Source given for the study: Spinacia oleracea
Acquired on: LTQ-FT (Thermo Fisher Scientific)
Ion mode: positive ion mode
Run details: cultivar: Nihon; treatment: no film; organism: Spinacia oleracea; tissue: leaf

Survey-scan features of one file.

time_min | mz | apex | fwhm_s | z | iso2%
23.15 | 614.248 | 2.4e4 | 22 | - | -
23.15 | 552.822 | 2.1e4 | 20 | - | -
23.15 | 789.742 | 2.1e4 | 31 | - | -
23.15 | 277.738 | 2.0e4 | 8 | - | -
23.15 | 394.878 | 1.6e4 | 16 | - | -
23.15 | 425.248 | 1.6e4 | 16 | - | -
23.15 | 921.360 | 1.5e4 | 29 | - | -
23.15 | 502.570 | 1.5e4 | 25 | - | -
23.15 | 1226.526 | 1.2e4 | 8 | 2 | -
23.15 | 278.077 | 1.0e4 | 8 | - | -
23.15 | 368.553 | 9.6e3 | 27 | - | -
23.19 | 540.948 | 2.5e4 | 31 | - | -
23.19 | 236.184 | 2.0e4 | 14 | - | -
23.19 | 425.253 | 1.3e4 | 16 | - | -
23.19 | 649.235 | 9.9e3 | 16 | - | -
23.22 | 377.217 | 1.1e4 | 6 | - | -
23.22 | 309.998 | 9.1e3 | 16 | - | -
23.25 | 519.209 | 1.6e4 | 10 | - | -
23.25 | 855.331 | 1.4e4 | 8 | - | -
23.25 | 266.233 | 8.0e3 | 35 | - | -
23.29 | 691.025 | 2.7e4 | 40 | - | -
23.29 | 552.827 | 2.0e4 | 25 | - | -
23.29 | 1279.563 | 1.2e4 | 10 | 1 | -
23.29 | 694.163 | 1.1e4 | 24 | 1 | -
23.35 | 1069.342 | 2.6e4 | 8 | - | -
23.35 | 552.854 | 1.4e4 | 19 | - | -
23.35 | 1105.652 | 1.3e4 | 20 | - | -
23.35 | 460.710 | 1.1e4 | 19 | - | -
23.39 | 624.230 | 2.5e4 | 10 | 1 | -
23.39 | 1299.584 | 2.4e4 | 11 | 1 | -
23.39 | 973.467 | 2.1e4 | 9 | - | -
23.39 | 882.355 | 1.8e4 | 9 | - | -
23.39 | 1105.624 | 1.7e4 | 30 | - | -
23.39 | 640.786 | 1.7e4 | 9 | - | -
23.39 | 425.253 | 1.2e4 | 9 | - | -
23.39 | 394.884 | 1.1e4 | 31 | - | -
23.42 | 841.424 | 2.7e4 | 11 | 1 | -
23.42 | 614.263 | 2.0e4 | 22 | - | -
23.42 | 1003.478 | 1.9e4 | 13 | - | -
23.42 | 552.837 | 1.6e4 | 19 | - | -
23.42 | 266.233 | 1.2e4 | 26 | - | -
23.42 | 502.581 | 1.2e4 | 27 | - | -
23.42 | 460.700 | 1.1e4 | 19 | - | -
23.42 | 249.206 | 8.0e3 | 46 | - | -
23.46 | 987.481 | 2.1e4 | 11 | - | -
23.46 | 1166.562 | 1.9e4 | 6 | - | -
23.46 | 1167.543 | 1.7e4 | 9 | 1 | -
23.46 | 789.763 | 1.6e4 | 24 | - | -
23.46 | 921.384 | 1.4e4 | 21 | - | -
23.46 | 1150.038 | 1.3e4 | 7 | - | -
23.46 | 394.888 | 1.1e4 | 21 | - | -
23.50 | 691.059 | 1.8e4 | 20 | - | -
23.50 | 614.277 | 1.8e4 | 8 | - | -
23.50 | 552.847 | 1.5e4 | 16 | - | -
23.50 | 789.783 | 1.4e4 | 22 | - | -
23.50 | 882.448 | 1.3e4 | 10 | - | -
23.50 | 502.590 | 1.2e4 | 28 | - | -
23.50 | 484.186 | 9.6e3 | 12 | - | -
23.50 | 309.998 | 9.4e3 | 18 | - | -
23.53 | 591.208 | 2.2e4 | 8 | - | -
23.53 | 425.266 | 1.0e4 | 16 | - | -
23.53 | 460.705 | 1.0e4 | 18 | - | -
23.53 | 780.293 | 8.6e3 | 6 | - | -
23.56 | 622.214 | 3.0e4 | 14 | 1 | -
23.56 | 626.246 | 1.7e4 | 9 | 1 | -
23.56 | 853.314 | 1.5e4 | 9 | 1 | -
23.56 | 810.387 | 1.2e4 | 60 | 2 | -
23.59 | 350.117 | 2.3e4 | 93 | - | -
23.59 | 708.362 | 2.1e4 | 7 | - | -
23.59 | 552.818 | 1.9e4 | 36 | - | -
23.59 | 502.564 | 1.3e4 | 11 | - | -
23.59 | 308.001 | 1.2e4 | 20 | - | -
23.59 | 460.684 | 1.1e4 | 7 | - | -
23.59 | 394.873 | 1.0e4 | 26 | - | -
23.62 | 469.354 | 1.2e4 | 24 | 1 | -
23.62 | 839.372 | 1.1e4 | 11 | 1 | -
23.62 | 551.855 | 8.5e3 | 24 | - | -
23.65 | 1123.683 | 1.9e4 | 45 | 1 | 31
23.65 | 1139.656 | 9.4e3 | 40 | 1 | -
23.68 | 693.278 | 1.5e4 | 9 | - | -
23.71 | 541.282 | 1.5e4 | 21 | - | -
23.71 | 856.609 | 1.0e4 | 5 | - | -
23.74 | 654.351 | 1.6e4 | 7 | - | -
23.74 | 950.946 | 1.1e4 | 11 | - | -
23.77 | 827.408 | 2.7e4 | 7 | 1 | -
23.77 | 1119.525 | 2.3e4 | 7 | - | -
23.77 | 609.230 | 9.3e3 | 7 | - | -
23.77 | 1141.273 | 9.3e3 | 7 | - | -
23.77 | 368.548 | 8.6e3 | 23 | - | -
23.81 | 269.139 | 2.6e4 | 9 | - | -
23.81 | 861.377 | 2.6e4 | 7 | - | -
23.81 | 691.008 | 2.2e4 | 9 | - | -
23.81 | 614.231 | 2.0e4 | 15 | - | -
23.81 | 552.809 | 1.7e4 | 13 | - | -
23.81 | 789.719 | 1.6e4 | 13 | - | -
23.81 | 394.865 | 1.5e4 | 6 | - | -
23.81 | 425.241 | 1.3e4 | 13 | - | -
23.81 | 460.676 | 1.3e4 | 13 | - | -
23.81 | 502.553 | 1.2e4 | 15 | - | -
23.81 | 1039.469 | 1.1e4 | 7 | - | -
23.81 | 368.542 | 9.1e3 | 13 | - | -
23.81 | 633.240 | 8.9e3 | 9 | - | -
23.81 | 308.001 | 8.7e3 | 13 | - | -
23.84 | 788.277 | 2.0e4 | 15 | 1 | -
23.84 | 903.389 | 1.4e4 | 7 | - | -
23.84 | 1105.623 | 1.4e4 | 18 | - | -
23.84 | 1025.509 | 1.1e4 | 7 | - | -
23.87 | 521.094 | 2.5e4 | 9 | - | -
23.87 | 1155.285 | 1.3e4 | 15 | 1 | -
23.90 | 455.192 | 3.2e4 | 9 | - | -
23.90 | 552.834 | 2.0e4 | 16 | - | -
23.90 | 502.576 | 1.4e4 | 14 | - | -
23.90 | 425.257 | 1.4e4 | 14 | - | -
23.90 | 780.320 | 9.8e3 | 7 | - | -
23.90 | 519.332 | 9.5e3 | 11 | - | -
23.93 | 691.034 | 2.6e4 | 16 | - | -
23.93 | 955.463 | 2.2e4 | 11 | 2 | -
23.93 | 614.249 | 2.1e4 | 12 | - | -
23.93 | 695.366 | 2.0e4 | 11 | 1 | -
23.93 | 598.216 | 2.0e4 | 7 | - | -
23.93 | 789.751 | 1.9e4 | 25 | - | -
23.93 | 145.549 | 1.8e4 | 9 | - | -
23.93 | 1382.016 | 1.6e4 | 60 | - | -
23.93 | 921.368 | 1.5e4 | 25 | - | -
23.93 | 394.885 | 1.4e4 | 11 | - | -
23.93 | 803.205 | 1.4e4 | 7 | - | -
23.93 | 987.482 | 9.4e3 | 5 | - | -
23.95 | 640.209 | 1.3e4 | 9 | - | -
23.95 | 308.001 | 1.1e4 | 20 | - | -
23.95 | 309.998 | 1.1e4 | 39 | - | -
23.95 | 381.036 | 1.1e4 | 71 | - | -
23.95 | 841.424 | 9.0e3 | 9 | - | -
23.98 | 950.449 | 1.2e4 | 13 | 2 | -
23.98 | 889.342 | 1.2e4 | 12 | 1 | -
23.98 | 541.281 | 1.2e4 | 28 | - | -
23.98 | 787.211 | 8.2e3 | 13 | - | -
24.01 | 272.413 | 3.2e4 | 7 | - | -
24.01 | 408.618 | 2.0e4 | 9 | - | -
24.01 | 272.411 | 1.2e4 | 7 | - | -
24.01 | 460.703 | 9.0e3 | 14 | - | -
24.01 | 368.562 | 8.5e3 | 20 | - | -
24.04 | 614.262 | 2.4e4 | 26 | - | -
24.04 | 691.047 | 2.0e4 | 30 | - | -
24.04 | 552.843 | 1.7e4 | 32 | - | -
24.04 | 394.890 | 1.3e4 | 14 | - | -
24.04 | 425.264 | 1.2e4 | 22 | - | -
24.04 | 950.439 | 1.1e4 | 11 | 2 | -
24.04 | 502.584 | 1.1e4 | 14 | - | -
24.04 | 448.218 | 8.3e3 | 11 | - | -
24.07 | 479.119 | 2.6e4 | 9 | - | -
24.07 | 940.421 | 1.7e4 | 9 | - | -
24.07 | 839.336 | 1.5e4 | 11 | - | -
24.07 | 921.388 | 1.1e4 | 21 | - | -
24.07 | 368.567 | 8.6e3 | 20 | - | -
24.10 | 771.164 | 1.2e4 | 7 | - | -
24.10 | 614.232 | 1.1e4 | 10 | - | -
24.10 | 541.283 | 1.0e4 | 22 | - | -
24.10 | 266.233 | 8.9e3 | 24 | - | -
24.10 | 921.347 | 8.0e3 | 15 | - | -
24.14 | 502.590 | 1.1e4 | 15 | - | -
24.14 | 394.894 | 1.1e4 | 22 | - | -
24.14 | 425.266 | 1.1e4 | 12 | - | -
24.14 | 469.355 | 9.9e3 | 25 | - | -
24.17 | 1233.532 | 1.4e4 | 8 | 2 | -
24.17 | 610.213 | 9.5e3 | 23 | 1 | -
24.20 | 609.220 | 3.2e4 | 17 | 1 | 8
24.20 | 282.752 | 2.6e4 | 6 | - | -
24.20 | 622.215 | 2.4e4 | 10 | - | -
24.20 | 1083.362 | 2.3e4 | 8 | 1 | -
24.20 | 282.414 | 2.0e4 | 10 | 3 | -
24.20 | 424.125 | 1.7e4 | 6 | - | -
24.20 | 394.878 | 1.6e4 | 14 | - | -
24.20 | 502.569 | 1.5e4 | 10 | - | -
24.20 | 425.253 | 1.4e4 | 14 | - | -
24.20 | 869.214 | 1.1e4 | 8 | - | -
24.20 | 339.108 | 1.1e4 | 12 | - | -
24.24 | 614.250 | 2.5e4 | 16 | - | -
24.24 | 789.741 | 1.9e4 | 12 | - | -
24.24 | 544.234 | 1.2e4 | 8 | - | -
24.24 | 347.077 | 1.2e4 | 12 | - | -
24.24 | 1455.513 | 1.1e4 | 14 | - | -
24.24 | 874.244 | 9.6e3 | 8 | - | -
24.27 | 614.287 | 1.8e4 | 12 | - | -
24.27 | 1355.357 | 1.7e4 | 8 | - | -
24.27 | 254.564 | 1.5e4 | 6 | - | -
24.27 | 495.114 | 1.2e4 | 14 | - | -
24.27 | 1117.409 | 9.7e3 | 8 | - | -
24.30 | 308.001 | 1.0e4 | 14 | - | -
24.30 | 785.180 | 9.2e3 | 10 | - | -
24.34 | 540.948 | 2.6e4 | 12 | - | -
24.34 | 551.353 | 8.5e3 | 12 | 2 | -
24.37 | 236.184 | 2.4e4 | 20 | - | -
24.40 | 788.278 | 2.1e4 | 8 | 1 | -
24.43 | 980.451 | 1.8e4 | 10 | - | -
24.43 | 653.301 | 1.4e4 | 14 | 3 | -
24.43 | 765.990 | 1.1e4 | 8 | 3 | -
24.43 | 382.030 | 8.1e3 | 14 | - | -
24.43 | 909.340 | 8.0e3 | 12 | - | -
24.50 | 366.176 | 1.5e4 | 8 | - | -
24.50 | 789.743 | 1.3e4 | 8 | - | -
24.50 | 704.241 | 9.4e3 | 8 | - | -
24.50 | 1317.513 | 9.0e3 | 12 | 1 | -
24.53 | 308.001 | 1.2e4 | 22 | - | -
24.56 | 789.782 | 1.6e4 | 24 | - | -
24.56 | 552.853 | 1.5e4 | 6 | - | -
24.60 | 1318.016 | 1.2e4 | 23 | 1 | -
24.60 | 921.403 | 1.2e4 | 28 | - | -
24.60 | 425.270 | 1.0e4 | 36 | - | -
24.64 | 1161.237 | 3.3e4 | 11 | 1 | 26
24.64 | 688.182 | 1.8e4 | 25 | 1 | -
24.64 | 339.072 | 1.7e4 | 21 | - | -
24.64 | 715.093 | 1.3e4 | 17 | - | -
24.64 | 1285.412 | 1.1e4 | 21 | 1 | -
24.64 | 356.098 | 9.0e3 | 21 | - | -
24.64 | 1407.185 | 8.7e3 | 17 | 1 | 42
24.64 | 1104.708 | 8.0e3 | 28 | 1 | -
24.67 | 631.146 | 1.9e4 | 9 | - | -
24.67 | 731.056 | 1.1e4 | 21 | - | -
24.67 | 425.263 | 9.2e3 | 19 | - | -
24.67 | 1069.119 | 8.6e3 | 19 | 1 | -
24.71 | 1382.068 | 1.1e4 | 28 | - | -
24.71 | 719.105 | 9.9e3 | 25 | - | -
24.74 | 817.220 | 2.5e4 | 11 | 1 | -
24.74 | 1148.482 | 2.0e4 | 25 | 2 | -
24.74 | 691.034 | 1.8e4 | 16 | - | -
24.74 | 552.834 | 1.6e4 | 13 | - | -
24.74 | 789.749 | 1.4e4 | 6 | - | -
24.74 | 381.036 | 1.2e4 | 60 | - | -
24.78 | 1252.570 | 1.3e4 | 8 | - | -
24.78 | 266.233 | 8.1e3 | 17 | - | -
24.81 | 540.947 | 2.4e4 | 14 | - | -
24.81 | 236.184 | 2.2e4 | 28 | - | -
24.81 | 678.351 | 1.1e4 | 6 | - | -
24.81 | 980.953 | 1.0e4 | 10 | - | -
24.81 | 653.636 | 9.9e3 | 14 | 3 | -
24.84 | 350.117 | 2.2e4 | 27 | 1 | -
24.84 | 1123.682 | 1.6e4 | 16 | - | -
24.84 | 833.217 | 1.2e4 | 10 | - | -
24.84 | 309.998 | 1.2e4 | 15 | - | -
24.84 | 610.213 | 9.1e3 | 10 | - | -
24.87 | 811.920 | 2.5e4 | 16 | - | -
24.87 | 818.289 | 2.0e4 | 7 | - | -
24.87 | 1149.501 | 1.4e4 | 12 | 1 | -
24.87 | 691.073 | 1.3e4 | 9 | - | -
24.87 | 551.353 | 1.2e4 | 19 | 2 | -
24.87 | 755.335 | 1.2e4 | 7 | - | -
24.87 | 541.282 | 1.1e4 | 12 | - | -
24.90 | 455.353 | 3.1e4 | 7 | - | -
24.90 | 913.481 | 2.9e4 | 8 | 1 | -
24.90 | 781.439 | 2.3e4 | 7 | 1 | -
24.90 | 1075.533 | 2.1e4 | 6 | - | -
24.90 | 825.393 | 1.0e4 | 12 | 1 | -
24.90 | 683.146 | 9.2e3 | 7 | - | -
24.90 | 1139.656 | 8.2e3 | 10 | 1 | -
24.93 | 574.281 | 2.1e4 | 6 | - | -
24.93 | 308.001 | 1.1e4 | 21 | - | -
24.95 | 614.255 | 2.3e4 | 28 | - | -
24.98 | 691.040 | 3.2e4 | 8 | - | -
24.98 | 1132.390 | 2.3e4 | 18 | - | -
24.98 | 1071.970 | 2.1e4 | 8 | - | -
24.98 | 425.260 | 2.0e4 | 13 | - | -
24.98 | 502.579 | 1.8e4 | 21 | - | -
24.98 | 460.698 | 1.8e4 | 15 | - | -
24.98 | 368.560 | 1.2e4 | 20 | - | -
25.01 | 460.704 | 2.5e4 | 15 | - | -
25.01 | 368.568 | 1.8e4 | 15 | - | -
25.01 | 1062.239 | 1.8e4 | 15 | - | -
25.01 | 348.411 | 8.9e3 | 10 | - | -
25.01 | 1333.023 | 8.4e3 | 16 | - | -
25.01 | 249.206 | 8.4e3 | 28 | - | -
25.04 | 789.768 | 3.2e4 | 16 | - | -
25.04 | 552.851 | 2.6e4 | 18 | - | -
25.04 | 347.077 | 2.6e4 | 11 | 1 | -
25.04 | 394.893 | 2.5e4 | 13 | - | -
25.04 | 1382.057 | 2.4e4 | 18 | - | -
25.04 | 425.269 | 2.4e4 | 11 | - | -
25.04 | 174.370 | 2.1e4 | 8 | - | -
25.04 | 502.594 | 1.9e4 | 13 | - | -
25.04 | 460.710 | 1.8e4 | 13 | - | -
25.04 | 345.533 | 1.2e4 | 13 | - | -
25.04 | 327.692 | 1.1e4 | 15 | - | -
25.04 | 539.604 | 1.1e4 | 20 | - | -
25.04 | 359.753 | 8.2e3 | 18 | - | -
25.04 | 1045.251 | 8.2e3 | 11 | - | -
25.04 | 520.586 | 8.0e3 | 6 | - | -
25.06 | 789.795 | 2.9e4 | 13 | - | -
25.06 | 1105.695 | 2.5e4 | 10 | - | -
25.06 | 425.283 | 2.4e4 | 11 | - | -
25.06 | 348.415 | 2.4e4 | 10 | 3 | -
25.06 | 502.603 | 2.3e4 | 8 | - | -
25.06 | 460.721 | 2.2e4 | 11 | - | -
25.06 | 394.906 | 2.2e4 | 8 | - | -
25.06 | 1046.120 | 2.0e4 | 10 | - | -
25.06 | 262.059 | 1.8e4 | 11 | - | -
25.06 | 104.624 | 1.7e4 | 11 | - | -
25.06 | 130.779 | 1.1e4 | 6 | - | -
25.09 | 789.786 | 2.8e4 | 10 | - | -
25.09 | 130.779 | 2.3e4 | 10 | - | -
25.09 | 552.858 | 2.3e4 | 11 | - | -
25.09 | 425.274 | 1.8e4 | 16 | - | -
25.09 | 394.898 | 1.8e4 | 26 | - | -
25.09 | 368.573 | 1.5e4 | 15 | - | -
25.09 | 595.131 | 1.4e4 | 13 | - | -
25.09 | 523.137 | 1.3e4 | 13 | 1 | -
25.09 | 522.619 | 1.3e4 | 11 | - | -
25.09 | 523.141 | 9.1e3 | 10 | 1 | -
25.09 | 614.312 | 8.6e3 | 17 | - | -
25.12 | 552.843 | 3.2e4 | 21 | - | -
25.12 | 540.948 | 2.5e4 | 11 | - | -
25.12 | 502.587 | 2.3e4 | 15 | - | -
25.12 | 368.565 | 1.3e4 | 27 | - | -
25.12 | 345.529 | 1.0e4 | 13 | - | -
25.12 | 359.724 | 8.4e3 | 20 | - | -
25.14 | 1105.662 | 2.5e4 | 20 | - | -
25.14 | 921.394 | 2.2e4 | 29 | - | -
25.14 | 1071.469 | 1.5e4 | 25 | 1 | -
25.14 | 394.887 | 1.3e4 | 25 | - | -
25.14 | 425.263 | 1.3e4 | 21 | - | -
25.14 | 308.001 | 1.1e4 | 13 | - | -
25.17 | 588.260 | 2.6e4 | 8 | - | -
25.17 | 1047.377 | 2.5e4 | 5 | 1 | -
25.17 | 994.457 | 1.2e4 | 10 | - | -
25.17 | 309.998 | 8.8e3 | 12 | - | -
25.17 | 266.233 | 7.9e3 | 25 | - | -
25.20 | 567.136 | 2.6e4 | 8 | - | -
25.20 | 977.359 | 8.6e3 | 5 | - | -
25.23 | 691.048 | 2.2e4 | 12 | - | -
25.26 | 691.035 | 2.2e4 | 13 | - | -
25.26 | 552.832 | 1.8e4 | 15 | - | -
25.26 | 921.370 | 1.2e4 | 15 | - | -
25.28 | 236.184 | 2.3e4 | 49 | - | -
25.28 | 691.022 | 2.1e4 | 8 | - | -
25.28 | 789.735 | 1.5e4 | 13 | - | -
25.28 | 394.875 | 1.4e4 | 13 | - | -
25.28 | 1105.543 | 1.1e4 | 10 | - | -
25.28 | 368.549 | 8.2e3 | 13 | - | -
25.31 | 614.245 | 1.9e4 | 15 | - | -
25.31 | 552.822 | 1.8e4 | 10 | - | -
25.31 | 649.235 | 1.7e4 | 7 | - | -
25.31 | 1119.524 | 1.5e4 | 7 | 1 | 27
25.31 | 502.567 | 1.3e4 | 15 | - | -
25.31 | 425.251 | 1.2e4 | 25 | - | -
25.31 | 551.353 | 8.6e3 | 18 | 2 | -
25.34 | 693.278 | 1.1e4 | 13 | - | -
25.34 | 460.679 | 9.8e3 | 7 | - | -
25.37 | 308.001 | 1.0e4 | 13 | - | -
25.40 | 669.168 | 2.3e4 | 8 | - | -
25.40 | 818.288 | 1.9e4 | 8 | - | -
25.40 | 381.036 | 9.6e3 | 33 | - | -
25.43 | 1124.685 | 1.6e4 | 18 | - | -
25.43 | 469.354 | 1.3e4 | 18 | - | -
25.45 | 451.164 | 3.1e4 | 8 | 1 | -
25.45 | 541.282 | 1.4e4 | 21 | - | -
25.48 | 692.367 | 2.0e4 | 8 | - | -
25.48 | 614.282 | 2.0e4 | 8 | - | -
25.48 | 226.436 | 1.5e4 | 8 | - | -
25.51 | 755.335 | 2.2e4 | 6 | 1 | -
25.51 | 614.297 | 1.8e4 | 17 | - | -
25.51 | 1149.563 | 1.4e4 | 9 | 2 | -
25.51 | 921.429 | 1.0e4 | 11 | - | -
25.51 | 614.313 | 9.2e3 | 14 | - | -
25.53 | 1357.594 | 3.1e4 | 7 | 1 | -
25.53 | 679.801 | 2.6e4 | 6 | - | -
25.53 | 339.654 | 2.5e4 | 7 | 2 | -
25.53 | 695.294 | 2.1e4 | 14 | 1 | -
25.53 | 552.870 | 1.4e4 | 12 | - | -
25.53 | 226.432 | 1.0e4 | 6 | - | -
25.53 | 394.910 | 9.9e3 | 9 | - | -
25.53 | 266.233 | 9.3e3 | 29 | - | -
25.55 | 509.130 | 2.9e4 | 7 | - | -
25.55 | 1287.577 | 1.4e4 | 9 | 1 | -
25.55 | 388.211 | 1.3e4 | 6 | - | -
25.55 | 701.281 | 1.2e4 | 6 | - | -
25.55 | 425.276 | 1.1e4 | 19 | - | -
25.58 | 394.899 | 1.2e4 | 21 | - | -
25.60 | 1139.656 | 1.1e4 | 39 | - | -
25.63 | 469.354 | 1.4e4 | 19 | 1 | -
25.63 | 309.998 | 1.1e4 | 49 | - | -
25.63 | 460.721 | 1.0e4 | 16 | - | -
25.66 | 809.397 | 1.4e4 | 16 | - | -
25.66 | 551.353 | 1.1e4 | 27 | - | -
25.69 | 1133.506 | 3.1e4 | 16 | 1 | 23
25.71 | 763.284 | 1.2e4 | 10 | - | -
25.74 | 823.377 | 2.0e4 | 11 | - | -
25.74 | 1115.391 | 1.8e4 | 8 | 1 | -
25.74 | 771.403 | 1.8e4 | 9 | 1 | -
25.74 | 693.278 | 1.3e4 | 9 | - | -
25.74 | 502.589 | 1.2e4 | 25 | - | -
25.74 | 169.041 | 1.1e4 | 6 | - | -
25.74 | 1063.471 | 9.6e3 | 5 | 2 | -
25.77 | 541.281 | 1.6e4 | 13 | - | -
25.79 | 811.392 | 8.0e3 | 6 | - | -
25.82 | 268.561 | 2.8e4 | 6 | - | -
25.82 | 1043.234 | 2.7e4 | 6 | 1 | -
25.82 | 1028.457 | 1.2e4 | 13 | - | -
25.82 | 839.337 | 1.1e4 | 8 | - | -
25.84 | 460.714 | 1.8e4 | 13 | - | -
25.84 | 1079.479 | 1.8e4 | 14 | - | -
25.84 | 309.998 | 1.1e4 | 15 | - | -
25.84 | 378.030 | 8.5e3 | 19 | - | -
